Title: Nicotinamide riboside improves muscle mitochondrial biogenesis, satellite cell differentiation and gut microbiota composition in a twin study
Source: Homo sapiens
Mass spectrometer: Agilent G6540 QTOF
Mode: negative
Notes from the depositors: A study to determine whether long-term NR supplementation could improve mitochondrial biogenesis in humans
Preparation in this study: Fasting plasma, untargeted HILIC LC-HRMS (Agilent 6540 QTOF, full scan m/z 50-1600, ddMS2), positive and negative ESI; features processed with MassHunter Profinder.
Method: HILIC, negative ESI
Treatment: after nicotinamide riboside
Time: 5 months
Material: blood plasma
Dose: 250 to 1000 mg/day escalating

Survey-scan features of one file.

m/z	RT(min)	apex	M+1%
696.999	7.98	8.6e2	-
426.990	7.98	7.9e2	-
522.997	7.99	8.7e2	-
434.996	8.00	9.1e2	-
482.996	8.00	8.0e2	-
473.002	8.01	9.1e2	-
637.007	8.01	8.2e2	-
186.105	8.02	1.1e3	-
564.997	8.02	9.5e2	-
454.999	8.04	8.6e2	-
656.998	8.04	7.9e2	-
390.999	8.05	1.1e3	-
308.999	8.05	1.1e3	-
402.990	8.05	8.9e2	-
582.993	8.05	8.4e2	-
552.992	8.06	8.7e2	-
540.994	8.06	8.3e2	-
134.865	8.08	1.1e3	-
622.994	8.08	1.0e3	-
356.995	8.08	1.0e3	-
358.998	8.08	8.6e2	-
132.868	8.11	9.4e2	-
668.788	8.11	8.7e2	-
564.829	8.12	8.1e2	-
538.831	8.13	1.1e3	-
314.990	8.16	9.5e2	-
532.999	8.16	8.8e2	-
372.902	8.16	8.8e2	-
704.999	8.16	8.2e2	-
316.988	8.18	8.1e2	-
306.998	8.18	7.9e2	-
318.986	8.19	9.7e2	-
294.985	8.19	8.5e2	-
487.004	8.20	9.5e2	-
373.002	8.23	8.3e2	-
452.997	8.24	8.9e2	-
350.991	8.25	9.0e2	-
498.997	8.25	8.8e2	-
244.986	8.25	8.5e2	-
456.996	8.29	8.2e2	-
162.840	8.32	1.1e3	-
460.998	8.32	8.5e2	-
408.994	8.33	9.7e2	-
420.998	8.33	8.1e2	-
566.995	8.35	9.7e2	-
569.001	8.35	9.4e2	-
160.842	8.35	8.3e2	-
396.989	8.35	8.2e2	-
512.997	8.36	8.3e2	-
332.998	8.36	8.0e2	-
440.996	8.37	9.4e2	-
256.987	8.37	9.1e2	-
455.000	8.37	8.2e2	-
749.008	8.37	8.2e2	-
661.008	8.38	8.3e2	-
434.993	8.39	8.1e2	-
483.001	8.39	8.0e2	-
356.992	8.40	1.1e3	-
338.992	8.41	9.9e2	-
1033.988	8.41	8.5e2	56
470.993	8.42	9.3e2	-
572.997	8.43	8.5e2	-
535.000	8.44	8.1e2	-
452.996	8.44	8.1e2	-
366.999	8.45	1.0e3	-
376.987	8.45	9.9e2	-
532.992	8.45	8.8e2	-
439.000	8.47	8.6e2	-
516.997	8.49	8.6e2	-
424.993	8.49	8.1e2	-
415.001	8.49	8.0e2	-
545.003	8.49	8.0e2	-
547.004	8.51	8.3e2	-
442.994	8.52	8.3e2	-
420.999	8.53	8.0e2	-
356.997	8.54	1.1e3	-
284.997	8.54	8.4e2	-
294.986	8.55	9.4e2	-
468.992	8.55	8.3e2	-
488.995	8.56	8.6e2	-
617.002	8.57	8.2e2	-
586.997	8.57	8.1e2	-
256.986	8.57	8.1e2	-
500.998	8.57	7.9e2	-
350.992	8.59	1.1e3	-
456.995	8.60	8.9e2	-
268.987	8.63	1.0e3	-
438.992	8.63	9.5e2	-
470.995	8.63	9.3e2	-
118.993	8.64	1.0e3	-
318.984	8.64	9.1e2	-
350.991	8.66	1.1e3	-
416.998	8.66	8.9e2	-
506.999	8.66	8.2e2	-
454.997	8.67	8.0e2	-
420.993	8.67	7.9e2	-
560.987	8.68	8.5e2	-
472.996	8.69	9.0e2	-
300.993	8.70	8.6e2	-
338.995	8.71	1.0e3	-
